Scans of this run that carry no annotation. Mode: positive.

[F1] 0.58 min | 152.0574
strong (>30%): 152.057
medium (5-30%): 135.031 89.061
weak (<5%): 131.958 128.045 123.962 110.033 97.066 84.082

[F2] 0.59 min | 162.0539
strong (>30%): 162.055
medium (5-30%): 137.024 134.058 124.072 98.099
weak (<5%): 150.013 144.041 132.956 127.970 108.085

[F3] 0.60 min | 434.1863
strong (>30%): 434.186
medium (5-30%): 416.173 306.125 271.079 257.258 240.172 219.057 201.075 169.094 146.026

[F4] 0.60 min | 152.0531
strong (>30%): 152.054 135.031
medium (5-30%): 147.987 135.064 134.039 113.009 98.988 92.903 89.046 84.084

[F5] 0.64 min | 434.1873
strong (>30%): 434.189
medium (5-30%): 432.213 427.159 240.173 239.182 201.051 187.002 181.134 169.095 127.085

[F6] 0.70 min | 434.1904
strong (>30%): 434.185 169.095
medium (5-30%): 389.173 323.159 304.115 289.167 276.092 269.067 202.066 201.065

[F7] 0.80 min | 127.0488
strong (>30%): 127.050
medium (5-30%): 116.974 84.960
weak (<5%): 85.047

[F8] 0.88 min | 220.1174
strong (>30%): 220.116
medium (5-30%): 202.112 201.127 184.098 142.087 90.056 87.046 85.065
weak (<5%): 157.974 132.106

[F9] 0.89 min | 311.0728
strong (>30%): 311.074
medium (5-30%): 309.140 304.935 270.891 270.069 149.021 138.054 136.059
weak (<5%): 262.057 162.996

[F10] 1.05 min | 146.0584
strong (>30%): 146.058
medium (5-30%): 134.030 131.016 129.049 128.048 126.964 125.024 121.966 118.066 79.019

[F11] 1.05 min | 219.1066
strong (>30%): 219.110 217.100 130.047 100.991
medium (5-30%): 193.080 162.008 133.012 115.036 111.046

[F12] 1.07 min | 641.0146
strong (>30%): 602.085 601.999 580.383 550.014 509.442 496.904 417.654 298.979 295.867 200.894

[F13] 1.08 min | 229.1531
strong (>30%): 204.966 202.928 197.103 135.948 129.106 128.940 126.090 113.961 100.078 84.082

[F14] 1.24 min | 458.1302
strong (>30%): 458.137 439.129 384.016 354.881 318.079 289.959 284.963 284.132 283.076 148.903

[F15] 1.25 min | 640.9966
strong (>30%): 613.071 519.028 508.046 442.804 375.961 373.963 315.939 310.936 309.950 287.941

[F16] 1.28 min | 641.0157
strong (>30%): 621.170 530.601 528.984 400.464 361.915 359.186 296.030 227.030 145.071 125.991

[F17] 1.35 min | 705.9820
strong (>30%): 644.012
medium (5-30%): 705.976 646.024 645.016 626.744 476.442 449.073 377.988 271.029 86.095

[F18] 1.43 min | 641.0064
strong (>30%): 603.029 582.024 536.332 525.178 470.895 457.239 455.990 355.010 265.948 219.928

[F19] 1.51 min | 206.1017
strong (>30%): 188.070 146.060
medium (5-30%): 189.075 188.108 170.059 159.087 144.079 132.083 130.063 118.065

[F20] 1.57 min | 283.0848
strong (>30%): 136.061
medium (5-30%): 281.114 275.922 182.031 163.147 138.075 137.061 136.037 87.040 81.033

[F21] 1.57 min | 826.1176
strong (>30%): 622.025
medium (5-30%): 623.034 503.892 499.931 489.203 388.086 270.118 205.092 189.063 188.077

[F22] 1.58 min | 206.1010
strong (>30%): 188.070 146.060
medium (5-30%): 189.072 159.092 144.080 143.075 142.068 132.082 130.064 118.063

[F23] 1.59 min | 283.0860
strong (>30%): 136.063
medium (5-30%): 267.105 261.054 247.239 143.106 138.089 137.065 133.084 109.100 89.062

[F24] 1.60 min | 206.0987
strong (>30%): 188.070 146.060
medium (5-30%): 189.073 170.059 159.090 144.079 143.070 142.067 132.079 118.064

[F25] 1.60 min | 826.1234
strong (>30%): 622.033
medium (5-30%): 624.041 623.011 621.973 540.007 424.911 247.933 206.100 205.094 188.072

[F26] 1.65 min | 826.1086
strong (>30%): 622.031
medium (5-30%): 643.999 623.039 581.934 540.013 518.782 393.991 364.946 205.098 188.071

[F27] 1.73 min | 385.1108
strong (>30%): 385.113
medium (5-30%): 339.157 301.175 267.087 223.061 223.047 174.034 112.050 110.072 100.075

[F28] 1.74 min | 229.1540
strong (>30%): 229.152 116.070
medium (5-30%): 209.032 184.124 171.105 154.936 103.055 86.097 84.081 81.054

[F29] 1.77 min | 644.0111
strong (>30%): 644.006
medium (5-30%): 641.006 622.012 602.027 551.039 548.248 524.044 427.809 294.854 288.037

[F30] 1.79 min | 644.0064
strong (>30%): 644.011
medium (5-30%): 640.999 604.972 602.024 549.110 371.977 310.876 272.134 256.930 97.062

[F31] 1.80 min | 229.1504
strong (>30%): 229.153 116.070 86.098
medium (5-30%): 204.964 186.958 184.862 181.956 163.940 109.031 84.061

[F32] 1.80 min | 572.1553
strong (>30%): 152.056
medium (5-30%): 527.065 523.074 512.419 471.904 459.455 438.153 428.989 384.429 153.057

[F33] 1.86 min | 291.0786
strong (>30%): 291.080 289.092
medium (5-30%): 265.094 239.968 221.066 219.019 189.045 152.053 133.015 115.008

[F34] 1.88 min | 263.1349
strong (>30%): 263.136 261.129
weak (<5%): 259.899 195.056 144.085 102.964

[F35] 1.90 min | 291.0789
strong (>30%): 291.080 289.087
medium (5-30%): 289.251 288.980 268.113 265.087 222.025 207.052 203.064 133.017

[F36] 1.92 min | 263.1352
strong (>30%): 263.136 261.130

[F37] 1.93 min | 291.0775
strong (>30%): 291.080 289.089
medium (5-30%): 249.025 229.084 221.066 215.058 211.024 159.042 117.934 116.071

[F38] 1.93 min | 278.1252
strong (>30%): 276.113
medium (5-30%): 269.124 266.061 225.090 211.945 183.039 166.016 164.087 164.022 141.052

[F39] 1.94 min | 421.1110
strong (>30%): 421.111
medium (5-30%): 419.098 321.143 258.073 231.065 223.132 216.098 214.017 208.109 113.064

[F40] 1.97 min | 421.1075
strong (>30%): 411.232 401.120 390.165 327.025 283.097 257.127 241.120 185.119 175.045 97.029

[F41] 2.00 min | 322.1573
strong (>30%): 303.141
medium (5-30%): 322.157 305.149 304.144 303.104 182.080 175.973 174.088 164.068 157.134

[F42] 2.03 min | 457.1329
strong (>30%): 457.132
medium (5-30%): 455.110
weak (<5%): 410.785 377.062 330.045 284.987 255.111 220.131 198.110 171.011

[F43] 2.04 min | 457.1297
strong (>30%): 457.132
weak (<5%): 455.124 438.472 437.178 342.098 275.091 238.985 218.036 173.028 84.053

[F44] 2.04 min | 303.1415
strong (>30%): 303.141
medium (5-30%): 301.207 293.003 251.134 238.052 201.101 185.094 182.089 146.063 107.084

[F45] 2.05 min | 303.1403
strong (>30%): 303.139
medium (5-30%): 257.105 257.041 241.997 229.074 212.089 207.036 189.130 175.120 129.098

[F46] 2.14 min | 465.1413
strong (>30%): 465.135
medium (5-30%): 462.239 439.925 353.016 322.149 305.159 265.122 195.062 174.093 89.061

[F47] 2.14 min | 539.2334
strong (>30%): 539.234
medium (5-30%): 537.280 427.796 374.096 344.991 306.982 227.072 216.863 178.018 167.084

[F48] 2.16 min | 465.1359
strong (>30%): 465.137
medium (5-30%): 462.166 420.046 400.124 393.794 346.317 200.143 193.043 175.108 81.034

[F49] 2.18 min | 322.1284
strong (>30%): 320.139
medium (5-30%): 317.047 303.146 301.136 297.870 277.096 276.123 275.074 262.130 232.061

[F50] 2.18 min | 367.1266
strong (>30%): 321.120
medium (5-30%): 322.127 295.107 277.097 251.076 233.068 207.053 163.027 145.018
weak (<5%): 337.193

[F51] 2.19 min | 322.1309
strong (>30%): 320.138
medium (5-30%): 320.086 319.135 262.134 251.079
weak (<5%): 304.845 207.058 188.006 160.078 144.076

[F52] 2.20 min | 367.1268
strong (>30%): 321.121 277.096
medium (5-30%): 251.080 233.069 225.064 208.056 207.054 189.043 163.027 145.016

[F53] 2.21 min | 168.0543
strong (>30%): 168.054
medium (5-30%): 155.046 139.051 126.044
weak (<5%): 163.029 148.053 135.043 133.036 113.038 84.959

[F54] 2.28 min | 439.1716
strong (>30%): 439.169 349.182
medium (5-30%): 437.198 420.684 350.190 281.097 213.124 138.066 127.042 117.053

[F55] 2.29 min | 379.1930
strong (>30%): 379.189
medium (5-30%): 377.138 377.016 362.140 361.146 207.054 201.178 134.090 120.079 116.072

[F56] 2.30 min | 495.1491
strong (>30%): 495.148
medium (5-30%): 493.171 475.269 385.095 375.197 363.970 305.152 285.117 233.115 167.088

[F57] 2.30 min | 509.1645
strong (>30%): 509.159
medium (5-30%): 507.284 506.278 498.010 431.127 315.061 287.160 265.109 262.128 141.098

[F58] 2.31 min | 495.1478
strong (>30%): 495.149
medium (5-30%): 493.143 415.188 375.193
weak (<5%): 470.180 458.102 407.089 256.051 204.021 178.929

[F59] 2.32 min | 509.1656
strong (>30%): 509.167
medium (5-30%): 507.143 445.022 363.217 300.107 267.040 253.119 219.042 185.095 158.119

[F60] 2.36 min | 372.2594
strong (>30%): 372.257 351.164 327.206
medium (5-30%): 357.015 349.003 337.146 193.066 177.108 147.061 133.084

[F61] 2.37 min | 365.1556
strong (>30%): 365.156 363.162
medium (5-30%): 305.158

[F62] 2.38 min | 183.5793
strong (>30%): 163.028 161.064 148.057 139.053
medium (5-30%): 181.039 141.962 140.055 135.047 126.045 119.001

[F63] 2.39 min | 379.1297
strong (>30%): 379.131 377.138
medium (5-30%): 277.096 265.089 251.080 247.088 221.070 207.053 163.028 133.018

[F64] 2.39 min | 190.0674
strong (>30%): 190.067 161.063
medium (5-30%): 179.001 177.070 168.054 163.029 148.056 147.038 139.049 126.044

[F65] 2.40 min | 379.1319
strong (>30%): 379.133 377.141
medium (5-30%): 319.134 277.095 233.070
weak (<5%): 321.126 320.136 261.129 189.047 163.031

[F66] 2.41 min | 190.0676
strong (>30%): 190.067 161.066
medium (5-30%): 167.974 139.985 139.052 126.046
weak (<5%): 169.053 151.982 113.033 79.948

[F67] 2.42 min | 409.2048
strong (>30%): 409.202 391.193
medium (5-30%): 407.243 407.197 365.144 86.097
weak (<5%): 392.201 199.811 166.087 124.963

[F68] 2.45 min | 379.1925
strong (>30%): 379.192 377.141 347.168
medium (5-30%): 348.166 341.211 319.134 264.932 261.169 214.046 180.023

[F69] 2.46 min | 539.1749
strong (>30%): 539.176
medium (5-30%): 537.152 419.230
weak (<5%): 439.243 437.232 347.145 287.927 281.090 145.029 133.089

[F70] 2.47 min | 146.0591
strong (>30%): 146.061 128.050
medium (5-30%): 119.977
weak (<5%): 124.057

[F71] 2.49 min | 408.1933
strong (>30%): 408.192
medium (5-30%): 406.207 406.194 363.161 305.154 275.115
weak (<5%): 364.162 359.290 323.194 167.067

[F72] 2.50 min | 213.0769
strong (>30%): 213.076
medium (5-30%): 205.015 191.062 182.063 160.047 158.979 147.038 143.998 138.032
weak (<5%): 194.119

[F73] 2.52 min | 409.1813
strong (>30%): 409.183 407.188
medium (5-30%): 349.182

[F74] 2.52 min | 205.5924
strong (>30%): 183.079 161.065
medium (5-30%): 189.043 184.081 181.038 163.027 148.056 145.018 139.053 119.002

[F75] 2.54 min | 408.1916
strong (>30%): 408.191 349.183
medium (5-30%): 350.185

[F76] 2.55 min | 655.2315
strong (>30%): 385.206
medium (5-30%): 386.210 271.029 191.091 177.114 175.094 157.010 156.011 133.088 103.041

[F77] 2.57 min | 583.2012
strong (>30%): 583.198
medium (5-30%): 495.093 490.935 481.265 464.255 463.251 460.160 325.120 278.159 225.236

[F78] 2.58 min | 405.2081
strong (>30%): 405.211 349.182 347.164
medium (5-30%): 403.226 386.222 357.246 331.974 285.059 135.072 89.060

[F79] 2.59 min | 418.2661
strong (>30%): 418.263 399.184 339.199 288.154 208.122 191.093 133.086 131.073 111.047 103.040

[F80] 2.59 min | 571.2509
strong (>30%): 571.247 481.262
medium (5-30%): 569.279 568.267 531.196 495.245 482.265 330.854 274.124 207.058

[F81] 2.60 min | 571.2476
strong (>30%): 571.248 481.265
medium (5-30%): 569.279 482.273 463.249 379.097 365.036 341.086 258.078 223.895

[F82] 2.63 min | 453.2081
strong (>30%): 453.210 451.215
weak (<5%): 451.123 393.212 275.110 251.085 233.069 207.055

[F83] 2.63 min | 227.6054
strong (>30%): 207.053 205.091 183.077 161.065
medium (5-30%): 225.065 189.042 181.039 163.027 145.017 139.052

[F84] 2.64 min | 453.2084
strong (>30%): 453.209 451.215
medium (5-30%): 393.208
weak (<5%): 394.214

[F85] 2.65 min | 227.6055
strong (>30%): 207.054 205.091 183.078 163.028 161.064
medium (5-30%): 189.043 181.036 174.072 145.018 139.052

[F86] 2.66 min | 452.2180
strong (>30%): 452.218 393.209
medium (5-30%): 394.214

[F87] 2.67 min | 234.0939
strong (>30%): 234.092 205.091
medium (5-30%): 213.078 196.083 189.044 183.076 174.073 161.063 145.018 139.053

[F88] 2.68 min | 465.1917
strong (>30%): 465.195
medium (5-30%): 407.193
weak (<5%): 450.179 408.189 383.206 371.225 364.878 349.176 133.084 89.059

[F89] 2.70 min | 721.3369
strong (>30%): 721.337
medium (5-30%): 607.320 509.942 481.263 445.058 395.143 349.184 266.271 243.120 219.119

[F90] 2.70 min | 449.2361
strong (>30%): 449.236 393.213 391.194
medium (5-30%): 447.258 429.234 392.198 391.154 345.151 191.093 133.087

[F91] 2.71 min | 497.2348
strong (>30%): 497.235 495.243
weak (<5%): 495.146 451.209 253.142 133.084

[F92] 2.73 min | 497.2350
strong (>30%): 497.236 495.238
weak (<5%): 453.207 407.191 319.139 249.121

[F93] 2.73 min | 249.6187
strong (>30%): 227.104 207.053 205.090
medium (5-30%): 233.067 189.043 183.079 174.072 163.026 161.064 145.016

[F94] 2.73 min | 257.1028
strong (>30%): 257.104 235.090 182.057 160.045 147.039
medium (5-30%): 205.017 204.067 178.997 161.048 138.033

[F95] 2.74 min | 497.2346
strong (>30%): 497.237 495.240
medium (5-30%): 437.236

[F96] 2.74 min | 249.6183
strong (>30%): 227.103 207.054 205.090 163.028 161.064
medium (5-30%): 233.069 189.044 183.077 181.038 145.018

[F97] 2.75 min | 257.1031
strong (>30%): 257.102 147.038
medium (5-30%): 249.041 235.089 226.089 225.062 205.017 182.055 161.066 160.041

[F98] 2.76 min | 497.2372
strong (>30%): 495.241
medium (5-30%): 497.239 437.236
weak (<5%): 438.240

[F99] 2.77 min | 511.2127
strong (>30%): 511.209 509.220
medium (5-30%): 452.218 451.215
weak (<5%): 479.248 465.157 409.175 249.040 207.055 189.040

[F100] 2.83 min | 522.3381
strong (>30%): 520.333 503.306 133.086 89.060
medium (5-30%): 522.339 505.311 504.309 271.130 221.138 177.112

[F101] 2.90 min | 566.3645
strong (>30%): 564.359 547.332 133.086
medium (5-30%): 566.366 548.336 177.112 89.060
weak (<5%): 549.337 293.143 221.138

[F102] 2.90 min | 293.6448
strong (>30%): 277.096 271.130 251.080 249.116 207.053
medium (5-30%): 240.112 233.069 196.087 163.028 161.065

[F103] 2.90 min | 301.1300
strong (>30%): 301.131 249.041 221.153 204.071 203.142 159.116 147.038 119.086 115.075
medium (5-30%): 182.061

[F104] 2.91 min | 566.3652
strong (>30%): 564.359 547.333 133.086 89.060
medium (5-30%): 566.365 548.337 293.144 177.112
weak (<5%): 549.337 221.138

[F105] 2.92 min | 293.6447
strong (>30%): 277.095 271.130 251.080 233.069 227.105 207.053
medium (5-30%): 249.117 189.043 163.028 161.066

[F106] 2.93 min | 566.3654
strong (>30%): 564.359 547.333 133.086 89.060
medium (5-30%): 566.365 548.335 221.138 177.112
weak (<5%): 549.339 87.045

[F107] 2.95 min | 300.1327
strong (>30%): 300.133
medium (5-30%): 249.116 235.089 227.105 225.089 207.054 183.077 182.040 181.062 168.056

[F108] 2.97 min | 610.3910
strong (>30%): 608.385 591.359
medium (5-30%): 610.391 592.362 177.112 133.086 89.060
weak (<5%): 593.364 221.138

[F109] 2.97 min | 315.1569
strong (>30%): 315.157
medium (5-30%): 293.143 277.096 251.080 207.054 189.042
weak (<5%): 233.071 227.104 183.076 163.027

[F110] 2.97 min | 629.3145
strong (>30%): 629.315
medium (5-30%): 627.317
weak (<5%): 627.102 400.187 315.656 315.154 293.115 292.057 209.997 182.064

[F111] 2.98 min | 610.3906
strong (>30%): 608.385 591.359
medium (5-30%): 610.390 592.362 177.112 133.086 89.060
weak (<5%): 593.366 221.137 87.045

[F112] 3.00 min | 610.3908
strong (>30%): 608.386 591.358 133.086 89.060
medium (5-30%): 610.392 592.361 177.111
weak (<5%): 593.364 221.138 87.044

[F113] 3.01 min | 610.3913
strong (>30%): 608.385 591.360 133.086 89.060
medium (5-30%): 610.391 592.363 177.111
weak (<5%): 593.362 221.136 87.043

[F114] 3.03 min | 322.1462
strong (>30%): 322.146 164.070 136.076
medium (5-30%): 275.966 269.114 196.094 182.080 181.064 174.061 147.036

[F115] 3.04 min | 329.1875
strong (>30%): 166.092 144.076 133.086 89.060
medium (5-30%): 329.183 221.138 188.101 178.111 177.112 87.045

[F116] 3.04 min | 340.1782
strong (>30%): 340.178
weak (<5%): 338.670 338.174 337.674 251.082 166.088 144.080 133.087 90.064 89.061

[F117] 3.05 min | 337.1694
strong (>30%): 337.170
medium (5-30%): 315.158 188.102 166.090 144.078 133.087 89.060
weak (<5%): 277.096 251.080 207.054

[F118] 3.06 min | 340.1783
strong (>30%): 340.178
weak (<5%): 338.669 338.172 337.669 337.174 316.162 277.102 144.078 133.088 89.060

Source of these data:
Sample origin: Homo sapiens
Instrument: maXis
Study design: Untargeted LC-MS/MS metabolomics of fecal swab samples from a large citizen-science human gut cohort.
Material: feces
Extract: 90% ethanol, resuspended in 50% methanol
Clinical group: unhealthy (not otherwise specified)
Title: AmericanGut3K dataset
